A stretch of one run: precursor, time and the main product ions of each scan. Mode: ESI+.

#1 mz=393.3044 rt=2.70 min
mz,intensity
44.9578,77
108.0776,77
114.0919,69
149.0257,104
179.0106,77
264.0142,68
281.1779,243
309.1651,68
391.2139,67
393.3043,999

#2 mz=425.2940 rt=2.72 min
mz,intensity
96.0926,95
121.1055,86
148.1216,105
185.1164,127
190.1026,94
215.0904,86
250.0917,92
329.1743,133
423.2767,182
425.2934,999

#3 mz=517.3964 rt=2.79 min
mz,intensity
164.9857,489
179.0025,999
180.9819,539
194.9972,955
197.0132,719
213.0074,507
214.9884,413
229.0028,681
515.3947,675
517.3943,793

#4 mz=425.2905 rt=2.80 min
mz,intensity
95.0908,265
119.0937,273
121.0978,511
135.1204,285
236.1041,328
324.3315,359
385.2558,550
411.3606,347
423.2764,687
425.2879,999

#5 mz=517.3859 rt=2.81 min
mz,intensity
164.9839,461
178.9984,987
194.9937,999
197.0079,545
198.9879,391
210.9877,290
213.0033,718
214.9833,298
228.9989,613
517.3836,488

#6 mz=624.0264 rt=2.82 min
mz,intensity
477.9838,48
539.9999,121
622.0226,999

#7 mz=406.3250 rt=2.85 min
mz,intensity
121.0993,126
129.0622,119
139.9739,119
171.0116,121
231.0542,149
249.0960,122
323.1592,138
360.3216,999
361.3248,130
406.3229,483

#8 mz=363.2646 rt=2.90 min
mz,intensity
121.0106,543
137.0042,504
149.0189,999
152.9998,471
171.0098,330
178.9961,330
193.0111,346
194.9901,320
228.9935,302
251.1414,242

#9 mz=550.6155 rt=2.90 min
mz,intensity
185.1113,111
186.1141,95
191.0604,50
247.9138,53
298.0316,46
321.3449,44
325.2119,52
381.1482,49
386.2271,47
550.6125,999

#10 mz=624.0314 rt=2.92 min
mz,intensity
477.9874,45
540.0045,123
622.0277,999

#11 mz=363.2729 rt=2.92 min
mz,intensity
121.0131,677
137.0080,506
149.0241,999
153.0040,299
178.9996,320
193.0158,352
194.9947,360
209.0087,342
211.0251,336
229.0004,386

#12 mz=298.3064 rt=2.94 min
mz,intensity
102.0908,86
115.0566,88
139.0390,110
147.1174,93
184.8833,87
195.8708,97
252.2201,100
257.2325,87
283.0276,90
298.3078,999

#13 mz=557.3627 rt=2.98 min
mz,intensity
185.1078,404
186.1097,179
198.9816,166
277.0977,163
295.1090,172
309.1319,135
393.2856,349
517.3694,177
518.3883,213
557.3639,999

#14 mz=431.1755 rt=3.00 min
mz,intensity
103.9552,244
121.9640,270
123.9621,313
133.9567,277
146.9792,179
207.0257,158
289.1761,162
393.2934,293
429.3114,139
431.1738,999

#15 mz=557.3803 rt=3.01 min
mz,intensity
185.1127,999
186.1169,119
194.9954,118
196.0331,114
197.0097,104
393.2938,562
394.2984,187
395.2992,93
517.3883,179
557.3806,102

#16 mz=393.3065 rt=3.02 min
mz,intensity
110.0521,19
149.0254,57
228.1216,20
249.9984,19
264.2898,19
281.1779,116
282.1834,28
319.0939,21
374.2280,21
393.3046,999

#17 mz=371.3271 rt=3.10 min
mz,intensity
51.9028,62
101.0624,654
103.9632,66
111.0469,999
112.0496,82
129.0586,887
182.1382,69
268.9809,67
324.3295,97
369.4346,76

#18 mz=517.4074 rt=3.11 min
mz,intensity
164.9905,485
179.0065,999
180.9863,264
195.0014,529
196.9793,249
197.0176,318
214.9949,266
229.0077,543
309.1442,240
517.4058,354

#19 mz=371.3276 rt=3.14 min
mz,intensity
101.0624,951
102.0658,66
111.0473,999
129.0584,958
130.0610,107
147.0704,70

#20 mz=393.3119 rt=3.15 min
mz,intensity
129.0762,8
134.1044,7
149.0264,79
150.0298,10
159.9559,7
167.0382,10
281.1792,135
282.1829,19
382.6726,8
393.3095,999

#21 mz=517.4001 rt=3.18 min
mz,intensity
164.9887,709
179.0046,999
180.9825,818
194.9991,836
196.9810,522
197.0147,782
198.9925,440
213.0091,549
214.9917,350
229.0057,635

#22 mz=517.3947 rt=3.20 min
mz,intensity
179.0016,934
180.9809,702
194.9969,999
197.0129,696
198.9933,693
210.9916,653
213.0086,555
214.9855,691
229.0028,633
517.3953,526

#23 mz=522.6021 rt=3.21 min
mz,intensity
172.0926,132
182.0074,117
185.1122,174
216.9923,161
230.9940,126
273.0594,128
349.8347,117
519.8492,123
520.3958,128
522.5964,999

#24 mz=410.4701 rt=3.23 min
mz,intensity
151.1245,118
172.1202,95
189.0152,257
212.2361,97
213.2334,109
242.2830,197
253.1106,153
297.1334,109
301.1420,194
410.4709,999

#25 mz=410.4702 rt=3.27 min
mz,intensity
151.9854,119
179.9979,115
185.1140,150
214.2476,198
217.0821,110
218.0377,166
395.9676,114
402.0424,117
408.2758,117
410.4713,999

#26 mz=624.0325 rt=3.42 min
mz,intensity
477.9885,52
540.0057,125
558.0170,44
622.0294,999

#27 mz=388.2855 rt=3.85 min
mz,intensity
101.0583,304
123.0091,999
137.0069,323
139.0046,474
151.0379,221
154.9991,217
157.0133,301
173.0090,266
181.0494,302
253.1432,558

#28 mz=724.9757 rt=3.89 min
mz,intensity
90.9718,160
267.1512,177
403.2467,158
602.0180,160
681.9474,155
683.9549,207
701.9582,999
702.9595,335
703.9512,483
711.9551,321

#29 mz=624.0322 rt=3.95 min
mz,intensity
477.9887,48
540.0038,127
558.0145,42
622.0292,999

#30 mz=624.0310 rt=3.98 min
mz,intensity
477.9881,62
540.0051,118
622.0290,999

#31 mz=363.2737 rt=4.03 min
mz,intensity
121.0120,703
137.0075,999
139.0058,188
153.0026,506
155.0148,175
171.0124,335
173.0144,177
233.1406,173
251.1486,297
252.1484,198

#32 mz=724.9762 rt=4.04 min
mz,intensity
199.8907,156
495.1295,173
582.0115,261
602.0180,194
622.0277,165
685.9535,164
701.9608,999
703.9610,603
704.9542,154
713.9592,165

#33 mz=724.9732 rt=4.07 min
mz,intensity
160.0462,121
181.7888,99
457.3968,106
582.0144,181
657.0880,130
683.9555,218
685.9442,121
701.9558,999
703.9561,218
711.9489,209

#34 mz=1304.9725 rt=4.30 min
mz,intensity
683.9462,228
684.0322,100
684.9600,118
685.9388,141
701.9571,999
702.9607,222
703.9577,368
711.9539,152
713.9515,99
1304.9727,137

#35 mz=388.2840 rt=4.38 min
mz,intensity
101.0566,348
115.9574,271
123.0084,970
129.0541,519
139.0038,999
153.0194,287
157.0144,326
158.0096,297
173.0093,514
253.1405,450

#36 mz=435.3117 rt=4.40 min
mz,intensity
162.9181,158
172.0364,142
193.0531,302
195.0536,203
209.0478,999
282.0276,122
310.1170,122
321.1694,241
329.1807,153
330.1736,208

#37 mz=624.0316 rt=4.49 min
mz,intensity
477.9880,50
540.0049,124
622.0285,999

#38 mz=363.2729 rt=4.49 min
mz,intensity
104.9795,212
111.9257,160
121.0143,999
123.0091,141
137.0073,902
153.0028,336
155.0201,216
171.0175,145
172.0110,226
251.1448,338

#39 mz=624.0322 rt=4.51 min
mz,intensity
477.9881,41
540.0053,111
622.0294,999

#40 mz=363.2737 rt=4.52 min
mz,intensity
119.0006,206
121.0130,450
122.0148,188
137.0067,999
139.0036,180
153.0019,489
155.0203,181
171.0155,728
233.1350,166
249.1313,143

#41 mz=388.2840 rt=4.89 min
mz,intensity
101.0591,195
120.9921,186
123.0080,999
139.0031,342
154.9987,256
157.0144,351
171.0258,248
173.0084,348
181.0525,195
253.1441,227

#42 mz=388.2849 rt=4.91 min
mz,intensity
101.0575,237
123.0086,999
129.0531,209
137.0228,368
139.0040,679
154.9985,309
157.0134,613
163.0378,311
173.0089,350
181.0490,250

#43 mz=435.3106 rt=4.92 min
mz,intensity
151.0308,115
193.0524,648
194.0590,150
209.0475,999
210.0473,250
299.1335,118
305.1808,178
312.1714,128
321.1715,236
342.9690,110

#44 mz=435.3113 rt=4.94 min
mz,intensity
135.9496,162
193.0525,772
194.0506,169
195.1192,156
209.0471,999
210.0433,490
211.0481,215
318.0500,156
321.1728,207
323.1708,165

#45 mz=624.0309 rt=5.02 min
mz,intensity
477.9875,44
540.0046,121
558.0139,41
622.0283,999

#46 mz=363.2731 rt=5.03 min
mz,intensity
121.0115,650
137.0074,999
138.0094,165
139.0023,404
153.0009,418
155.0165,188
157.0169,141
171.0131,180
211.0297,146
251.1478,303

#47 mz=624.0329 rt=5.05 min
mz,intensity
477.9872,56
540.0044,131
558.0148,43
622.0286,999

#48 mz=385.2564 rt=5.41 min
mz,intensity
111.0423,285
123.0081,999
137.0248,196
139.0026,591
153.0158,172
154.9967,195
157.0144,396
173.0068,360
235.1311,317
253.1412,340

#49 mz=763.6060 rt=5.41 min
mz,intensity
353.9593,216
393.2966,999
394.2978,347
415.9741,127
602.0103,235
622.0286,185
719.9089,175
722.9239,153
737.9215,146
741.9227,146

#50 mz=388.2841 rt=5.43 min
mz,intensity
111.0422,239
123.0086,999
125.0042,251
129.0551,396
139.0039,894
154.9988,409
157.0131,898
173.0103,410
235.1337,238
253.1432,224

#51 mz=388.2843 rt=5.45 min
mz,intensity
111.0442,124
123.0086,999
139.0041,520
154.9987,376
157.0135,373
159.0092,131
173.0087,229
181.0494,124
235.1359,199
253.1470,198

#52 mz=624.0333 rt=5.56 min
mz,intensity
477.9887,45
540.0045,121
558.0150,40
622.0288,999

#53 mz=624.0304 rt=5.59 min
mz,intensity
477.9883,41
540.0046,145
622.0287,999

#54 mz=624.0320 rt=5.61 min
mz,intensity
477.9872,47
540.0045,118
622.0283,999

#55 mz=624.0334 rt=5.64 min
mz,intensity
477.9875,50
540.0052,110
558.0152,44
622.0284,999

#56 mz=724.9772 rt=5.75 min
mz,intensity
144.0727,134
145.0550,134
594.9691,130
681.9548,148
683.9285,180
701.9578,999
702.0248,172
702.9549,186
703.9664,356
711.9528,168

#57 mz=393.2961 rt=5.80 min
mz,intensity
110.9920,156
150.0311,172
158.0033,143
169.9702,154
202.0378,141
281.1743,201
293.1444,139
311.1705,152
327.1635,233
393.2955,999

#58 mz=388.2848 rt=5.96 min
mz,intensity
101.0572,357
123.0087,999
129.0548,342
139.0031,436
141.0163,263
153.0170,262
154.9994,290
163.0372,243
173.0081,542
253.1447,469

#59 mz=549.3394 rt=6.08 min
mz,intensity
139.0731,73
163.0882,80
201.1234,77
286.7812,81
381.1526,999
382.1622,170
393.2946,110
394.2997,82
492.8982,76
547.3167,71

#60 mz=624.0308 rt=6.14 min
mz,intensity
477.9887,59
540.0042,136
558.0163,41
622.0288,999

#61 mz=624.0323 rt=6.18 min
mz,intensity
477.9891,49
540.0051,120
558.0145,52
622.0289,999

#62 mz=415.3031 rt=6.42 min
mz,intensity
121.1031,141
185.1193,104
209.0480,115
265.1243,109
292.1924,104
297.2906,111
301.1002,144
301.1381,240
336.1346,104
415.3017,999

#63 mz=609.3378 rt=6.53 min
mz,intensity
185.1131,34
296.1435,42
297.2391,35
313.1313,34
322.2404,34
325.2119,44
375.6815,43
607.3676,43
607.4166,44
609.3373,999

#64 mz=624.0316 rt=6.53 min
mz,intensity
477.9885,49
540.0048,113
622.0289,999

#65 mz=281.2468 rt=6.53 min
mz,intensity
94.9754,70
114.1278,58
149.0230,999
149.1340,108
150.0290,198
151.0285,87
151.0749,59
164.9319,82
212.0649,60
256.0679,84

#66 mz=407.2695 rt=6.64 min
mz,intensity
107.0636,96
185.1181,114
193.0396,100
267.1534,99
281.1695,106
327.2204,319
328.2292,102
352.9790,111
405.2926,115
407.2679,999

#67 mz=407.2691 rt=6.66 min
mz,intensity
210.0201,32
248.1564,35
264.2580,33
281.1674,130
295.1465,89
327.2208,147
373.2246,53
390.8709,36
405.2943,33
407.2683,999

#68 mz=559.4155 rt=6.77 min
mz,intensity
179.0017,102
185.1129,95
195.0015,83
212.0799,66
228.9954,65
232.0646,66
393.2935,92
517.3875,119
557.4112,67
559.4123,999

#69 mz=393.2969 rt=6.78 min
mz,intensity
145.0148,73
149.0249,60
170.9923,71
173.0109,62
174.9889,69
185.9664,53
194.0018,46
219.1805,46
281.1681,137
393.2947,999

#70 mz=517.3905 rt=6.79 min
mz,intensity
164.9848,406
179.0006,805
180.9820,322
194.9953,999
197.0110,602
210.9889,319
213.0045,505
229.0005,375
295.1195,315
517.3885,402

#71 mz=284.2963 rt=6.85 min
mz,intensity
134.0960,198
149.0965,194
162.1062,120
163.0871,114
166.0732,114
175.1283,178
238.8727,127
266.2833,116
282.2203,209
284.2960,999

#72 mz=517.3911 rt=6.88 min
mz,intensity
164.9843,447
179.0007,999
179.9974,331
180.9809,344
194.9963,720
197.0108,747
210.9890,441
213.0064,575
229.0014,419
517.3897,731

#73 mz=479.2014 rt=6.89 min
mz,intensity
116.0836,98
168.0317,90
196.0473,89
216.0659,92
221.0438,96
228.9837,93
288.8637,90
307.0950,105
436.3306,113
479.2021,999

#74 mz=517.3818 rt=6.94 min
mz,intensity
164.9818,416
178.9969,808
180.9766,272
194.9908,999
197.0076,450
210.9867,266
213.0022,607
214.9845,384
228.9963,444
517.3820,416

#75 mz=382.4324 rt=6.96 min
mz,intensity
96.1025,117
111.0339,122
129.0449,105
137.0085,101
209.1735,109
211.1563,116
214.2476,184
221.1322,109
378.2644,111
382.4327,999

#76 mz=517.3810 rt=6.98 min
mz,intensity
164.9813,274
178.9971,999
180.9775,329
194.9917,594
198.9881,328
210.9872,273
213.0012,404
214.9826,361
228.9981,519
517.3809,483

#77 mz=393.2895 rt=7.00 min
mz,intensity
106.0632,48
134.0933,999
135.0961,90
149.0206,49
281.1651,54
282.2166,46
322.2463,235
323.2525,287
324.2577,67
393.2872,462

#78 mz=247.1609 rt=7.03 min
mz,intensity
52.9043,120
124.0835,999
125.0866,171
133.9794,95
147.0723,113
148.0853,517
165.1089,271
172.0877,103
185.8652,86
233.1491,89

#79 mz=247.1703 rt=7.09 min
mz,intensity
47.0567,107
105.9568,106
107.0609,159
108.0748,98
124.0868,999
125.0897,256
148.0897,290
165.1156,99
205.1490,96
230.1471,109

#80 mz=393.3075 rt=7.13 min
mz,intensity
134.0981,52
184.8948,18
255.1606,13
256.1043,15
281.1766,135
282.1824,15
309.1422,13
323.2712,29
324.2872,15
393.3067,999

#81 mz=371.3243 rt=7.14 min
mz,intensity
101.0620,820
102.0658,138
111.0466,999
112.0483,147
129.0574,746
130.0601,118
197.1370,100
205.0291,124
209.0820,105
327.2379,119

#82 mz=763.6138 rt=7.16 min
mz,intensity
393.3014,999
394.3040,318
395.3053,124
761.4922,45

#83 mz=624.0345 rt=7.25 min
mz,intensity
393.9709,43
477.9873,69
540.0046,159
558.0167,45
622.0292,999

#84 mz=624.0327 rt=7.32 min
mz,intensity
477.9881,60
540.0052,159
558.0165,56
622.0291,999

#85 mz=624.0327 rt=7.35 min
mz,intensity
477.9882,48
540.0045,132
558.0151,41
622.0285,999

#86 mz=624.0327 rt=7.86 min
mz,intensity
477.9886,49
540.0056,103
622.0289,999

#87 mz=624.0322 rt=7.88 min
mz,intensity
477.9883,63
540.0053,130
558.0151,45
622.0295,999

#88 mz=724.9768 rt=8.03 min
mz,intensity
448.5212,123
493.9003,144
582.0211,131
589.6766,133
622.0265,200
683.9568,149
701.9570,999
702.9597,226
703.9572,343
711.9581,254

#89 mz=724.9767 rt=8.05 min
mz,intensity
520.0013,139
540.0096,128
582.0115,159
602.0149,223
683.9454,201
701.9595,999
702.9623,193
703.9615,507
711.9518,246
713.9576,136

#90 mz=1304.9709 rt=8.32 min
mz,intensity
683.9508,197
685.9533,226
701.9595,999
702.9586,286
703.9561,451
704.9606,137
711.9634,225
713.9624,161
995.0645,127
1304.9646,344

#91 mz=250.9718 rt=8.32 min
mz,intensity
115.9593,999
116.9605,194
133.9685,302
136.9852,189
151.9779,156
153.0045,165
158.9265,274
167.9442,195
176.9833,182
226.9540,166

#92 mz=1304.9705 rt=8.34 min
mz,intensity
683.9545,223
684.9491,99
685.9437,117
701.9595,999
702.9622,140
703.9594,487
705.9423,89
711.9526,93
713.9470,134
1304.9755,151

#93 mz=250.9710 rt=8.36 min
mz,intensity
99.9873,148
113.9625,152
115.9589,999
116.9617,147
118.9947,143
121.0122,134
122.9897,110
133.9694,358
138.9620,104
158.9315,151

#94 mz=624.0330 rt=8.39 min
mz,intensity
477.9882,49
540.0048,120
558.0142,41
622.0290,999

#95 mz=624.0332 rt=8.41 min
mz,intensity
477.9875,46
540.0043,105
622.0286,999

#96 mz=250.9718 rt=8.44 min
mz,intensity
113.9639,142
115.9595,999
118.9978,164
133.9719,213
134.9330,147
144.0344,122
153.0021,116
166.9462,108
167.9118,131
249.0062,117

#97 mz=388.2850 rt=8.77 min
mz,intensity
123.0089,999
129.0530,327
139.0029,961
153.0194,396
154.9985,340
157.0141,819
173.0067,832
181.0490,405
235.1314,289
253.1452,447

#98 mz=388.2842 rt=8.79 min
mz,intensity
115.9581,226
123.0076,999
129.0539,350
139.0032,390
153.0185,300
154.9989,473
157.0135,648
173.0087,466
235.1273,300
253.1433,395

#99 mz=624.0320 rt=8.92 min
mz,intensity
477.9884,45
540.0045,104
622.0284,999

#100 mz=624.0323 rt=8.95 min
mz,intensity
477.9890,45
540.0045,120
622.0289,999

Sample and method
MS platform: maXis
Study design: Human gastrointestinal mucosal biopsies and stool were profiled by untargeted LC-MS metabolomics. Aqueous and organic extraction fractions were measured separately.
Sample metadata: method: aqueous extract, maXis; run type: blank
Data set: Human dataset
Repository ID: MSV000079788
